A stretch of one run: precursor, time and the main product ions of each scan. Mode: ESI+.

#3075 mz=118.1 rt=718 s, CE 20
72.1:24; 118.1:100

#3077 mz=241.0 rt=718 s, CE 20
74.0:43; 74.0:74; 120.0:100; 122.0:61; 152.0:80; 195.0:15; 241.0:25

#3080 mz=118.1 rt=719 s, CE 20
118.1:100

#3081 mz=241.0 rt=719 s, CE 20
74.0:27; 74.0:74; 120.0:100; 122.0:44; 152.0:71; 241.0:24

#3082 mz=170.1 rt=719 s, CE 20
83.1:17; 96.1:37; 97.1:14; 109.1:23; 124.1:100; 125.1:9; 170.1:16

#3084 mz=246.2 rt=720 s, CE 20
88.1:31; 228.2:18; 246.2:100

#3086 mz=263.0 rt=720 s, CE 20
263.0:100

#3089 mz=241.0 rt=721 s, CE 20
74.0:35; 74.0:63; 120.0:100; 122.0:38; 152.0:71; 241.0:17

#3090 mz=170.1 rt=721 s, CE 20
83.1:24; 95.1:9; 96.1:42; 109.1:19; 124.1:100; 125.1:12; 170.1:29

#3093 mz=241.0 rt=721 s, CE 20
74.0:28; 74.0:86; 120.0:100; 122.0:55; 152.0:75; 241.0:21

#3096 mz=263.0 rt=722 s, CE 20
263.0:100

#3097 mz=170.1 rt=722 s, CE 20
83.1:20; 95.1:11; 96.1:37; 97.1:14; 109.1:26; 124.1:100; 170.1:20

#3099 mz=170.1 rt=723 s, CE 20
81.0:7; 83.1:13; 95.1:9; 96.1:28; 97.1:11; 109.1:19; 124.1:100; 170.1:23

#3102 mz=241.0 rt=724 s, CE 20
74.0:32; 74.0:70; 120.0:100; 122.0:44; 152.0:71; 195.0:7; 241.0:16

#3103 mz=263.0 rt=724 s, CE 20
263.0:100

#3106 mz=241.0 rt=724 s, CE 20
74.0:36; 74.0:65; 120.0:100; 122.0:39; 152.0:76; 195.0:8; 241.0:21

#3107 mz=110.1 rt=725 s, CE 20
82.1:97; 83.1:100

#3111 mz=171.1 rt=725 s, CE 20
68.1:8; 83.1:20; 95.1:10; 96.1:33; 97.1:13; 109.1:22; 124.1:100; 125.1:9; 125.1:10

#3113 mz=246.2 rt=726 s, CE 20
88.1:34; 228.2:19; 246.2:100

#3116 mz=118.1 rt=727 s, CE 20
72.1:26; 118.1:100

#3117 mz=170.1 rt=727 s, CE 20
83.1:19; 95.1:13; 96.1:51; 97.1:24; 109.1:31; 124.1:100; 170.1:23

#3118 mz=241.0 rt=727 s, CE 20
74.0:54; 74.0:72; 120.0:100; 122.0:39; 152.0:71; 241.0:16

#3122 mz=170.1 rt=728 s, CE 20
68.1:12; 83.1:15; 95.1:11; 96.1:44; 97.1:9; 109.1:31; 124.1:100; 125.1:9; 126.1:15; 170.1:25

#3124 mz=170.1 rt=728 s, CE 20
83.1:16; 95.1:9; 96.1:59; 97.1:13; 109.1:38; 124.1:100; 125.1:9; 170.1:27

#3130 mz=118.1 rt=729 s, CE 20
118.1:100

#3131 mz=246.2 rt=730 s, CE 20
246.2:100

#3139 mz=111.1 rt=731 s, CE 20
82.1:100

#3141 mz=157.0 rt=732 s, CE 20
81.0:3; 82.1:10; 83.1:20; 93.0:12; 95.1:8; 110.1:100; 111.1:6

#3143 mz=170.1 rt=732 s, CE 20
83.1:20; 95.1:15; 96.1:69; 97.1:10; 109.1:31; 124.1:100; 125.1:12; 170.1:32

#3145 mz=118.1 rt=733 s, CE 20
118.1:100

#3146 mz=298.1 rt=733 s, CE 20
130.1:60; 177.0:100; 298.1:52

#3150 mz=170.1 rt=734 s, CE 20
83.1:16; 95.1:17; 96.1:66; 97.1:16; 109.1:30; 124.1:100; 126.1:16; 170.1:38

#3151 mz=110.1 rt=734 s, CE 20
83.1:100; 110.1:98

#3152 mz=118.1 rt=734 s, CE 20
118.1:100

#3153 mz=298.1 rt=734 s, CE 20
122.0:55; 130.1:85; 177.0:100; 298.1:67

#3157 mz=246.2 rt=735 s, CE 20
81.1:20; 88.1:20; 228.2:26; 246.2:100

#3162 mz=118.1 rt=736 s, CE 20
118.1:100

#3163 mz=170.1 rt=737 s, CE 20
83.1:23; 95.1:21; 96.1:77; 97.1:17; 109.1:34; 124.1:100; 125.1:16; 170.1:40

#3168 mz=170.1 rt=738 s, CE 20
68.1:13; 83.1:29; 95.1:30; 96.1:88; 97.1:16; 109.1:41; 124.1:100; 170.1:46

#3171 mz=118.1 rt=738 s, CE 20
118.1:100

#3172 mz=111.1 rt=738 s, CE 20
82.1:100

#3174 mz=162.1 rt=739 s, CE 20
162.1:100

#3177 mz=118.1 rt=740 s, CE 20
118.1:100

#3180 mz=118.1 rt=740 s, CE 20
118.1:100

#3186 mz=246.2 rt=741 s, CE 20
88.1:41; 246.2:100

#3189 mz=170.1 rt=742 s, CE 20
83.1:21; 95.1:22; 96.1:91; 97.1:27; 109.1:31; 124.1:100; 126.1:11; 170.1:43

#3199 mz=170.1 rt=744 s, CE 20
83.1:26; 95.1:27; 96.1:82; 97.1:21; 109.1:41; 124.1:100; 126.1:15; 170.1:70

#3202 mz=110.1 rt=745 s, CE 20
110.1:100

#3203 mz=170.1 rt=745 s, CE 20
83.1:22; 95.1:33; 96.1:85; 97.1:28; 109.1:45; 124.1:100; 125.1:13; 126.1:16; 170.1:59

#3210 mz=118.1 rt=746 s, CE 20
118.1:100

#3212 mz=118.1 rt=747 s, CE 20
118.1:100

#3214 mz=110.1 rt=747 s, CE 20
82.1:100; 83.1:75

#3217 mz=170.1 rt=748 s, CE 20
68.1:15; 83.1:19; 95.1:27; 96.1:87; 97.1:20; 109.1:48; 124.1:100; 125.1:12; 126.1:19; 170.1:41

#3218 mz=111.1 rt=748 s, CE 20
82.1:100; 111.1:73

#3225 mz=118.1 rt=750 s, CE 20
72.1:26; 118.1:100

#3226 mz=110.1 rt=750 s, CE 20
82.1:100

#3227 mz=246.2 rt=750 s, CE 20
88.1:25; 246.2:100

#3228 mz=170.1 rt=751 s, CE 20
83.1:15; 95.1:25; 96.1:100; 97.1:18; 109.1:45; 124.1:65; 170.1:42

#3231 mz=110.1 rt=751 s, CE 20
82.1:100

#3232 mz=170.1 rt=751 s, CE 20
68.1:15; 83.1:18; 95.1:19; 96.1:100; 97.1:16; 109.1:40; 124.1:54; 126.1:19; 170.1:32

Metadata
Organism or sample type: Homo sapiens
Instrument: Bruker Impact II QqTOF
Material: serum
Clinical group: decompensated NAFLD-related cirrhosis
Method: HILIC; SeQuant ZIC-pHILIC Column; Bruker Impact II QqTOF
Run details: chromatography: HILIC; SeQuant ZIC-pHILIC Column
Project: Cirrhosis-related metabolomics study
Repository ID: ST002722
